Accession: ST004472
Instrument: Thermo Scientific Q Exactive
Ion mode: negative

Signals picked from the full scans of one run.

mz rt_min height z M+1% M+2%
206.020 11.50 3.9e4 - - -
274.061 11.53 3.4e5 - - -
379.112 11.53 2.2e5 - - -
135.894 11.53 2.0e5 - - -
210.999 11.53 1.7e5 - - -
190.039 11.53 1.5e5 - - -
233.150 11.53 1.4e5 - - -
221.800 11.53 1.3e5 - - -
205.867 11.53 9.8e4 - - -
216.830 11.53 9.4e4 - - -
319.127 11.53 9.2e4 - - -
121.944 11.53 8.0e4 - - -
331.118 11.53 7.9e4 - - -
96.977 11.53 7.5e4 - - -
349.091 11.53 7.5e4 - - -
398.124 11.53 7.1e4 - - -
207.002 11.53 5.7e4 - - -
170.082 11.53 5.2e4 - - -
415.067 11.53 5.0e4 - - -
218.828 11.53 4.4e4 - - -
255.132 11.55 3.4e5 1 10 -
254.106 11.55 1.8e5 - - -
315.113 11.55 1.2e5 - - -
203.868 11.55 1.1e5 - - -
205.004 11.55 1.1e5 - - -
236.096 11.55 1.1e5 - - -
356.171 11.55 9.9e4 - - -
192.061 11.55 9.8e4 - - -
221.154 11.55 9.8e4 - - -
95.980 11.55 9.0e4 - - -
215.997 11.55 8.8e4 - - -
214.048 11.55 8.2e4 - - -
289.108 11.55 7.5e4 - - -
131.071 11.55 7.2e4 - - -
121.014 11.55 6.7e4 - - -
255.025 11.55 5.9e4 - - -
425.123 11.55 5.9e4 - - -
80.917 11.55 5.4e4 - - -
210.015 11.55 5.2e4 - - -
315.141 11.55 4.9e4 - - -
225.051 11.55 4.8e4 - - -
327.181 11.55 4.7e4 - - -
395.082 11.55 4.3e4 - - -
352.213 11.55 4.3e4 - - -
371.111 11.55 4.1e4 - - -
199.051 11.55 3.9e4 - - -
236.105 11.57 1.3e5 - - -
99.926 11.57 1.3e5 - - -
143.071 11.57 1.3e5 - - -
238.067 11.57 1.1e5 - - -
200.054 11.57 9.1e4 - - -
139.043 11.57 7.9e4 - - -
123.858 11.57 7.7e4 - - -
100.933 11.57 7.5e4 - - -
247.990 11.57 7.0e4 - - -
173.957 11.57 5.7e4 - - -
190.025 11.57 5.3e4 - - -
280.077 11.57 5.2e4 - - -
176.983 11.57 5.0e4 - - -
329.152 11.57 4.9e4 - - -
220.971 11.57 4.5e4 - - -
262.028 11.57 4.5e4 - - -
157.050 11.57 4.4e4 - - -
155.947 11.57 4.2e4 - - -
225.015 11.60 2.6e5 - - -
174.030 11.60 1.6e5 - - -
250.981 11.60 1.6e5 - - -
103.957 11.60 1.4e5 - - -
157.098 11.60 1.1e5 - - -
92.928 11.60 1.1e5 - - -
166.014 11.60 1.0e5 - - -
114.056 11.60 8.8e4 - - -
132.900 11.60 8.3e4 - - -
94.925 11.60 6.5e4 - - -
137.892 11.60 6.3e4 - - -
164.035 11.60 5.8e4 - - -
309.171 11.60 5.0e4 - - -
176.027 11.60 4.9e4 - - -
180.030 11.60 4.2e4 - - -
236.063 11.60 4.1e4 - - -
215.032 11.60 3.9e4 - - -
159.102 11.60 3.8e4 - - -
200.023 11.60 3.8e4 - - -
154.947 11.62 2.7e5 - - -
171.066 11.62 2.3e5 - - -
222.015 11.62 1.5e5 - - -
116.086 11.62 1.3e5 - - -
116.090 11.62 1.0e5 - - -
127.076 11.62 9.2e4 - - -
173.004 11.62 7.3e4 - - -
74.024 11.62 6.2e4 - - -
126.859 11.62 3.8e4 - - -
209.934 11.64 4.0e4 - - -
210.931 11.67 1.8e5 - - -
314.053 11.67 6.0e4 - - -
195.905 11.69 1.1e5 - - -
116.081 11.69 7.8e4 - - -
224.056 11.69 7.8e4 - - -
252.978 11.69 5.7e4 - - -
173.957 11.69 5.5e4 - - -
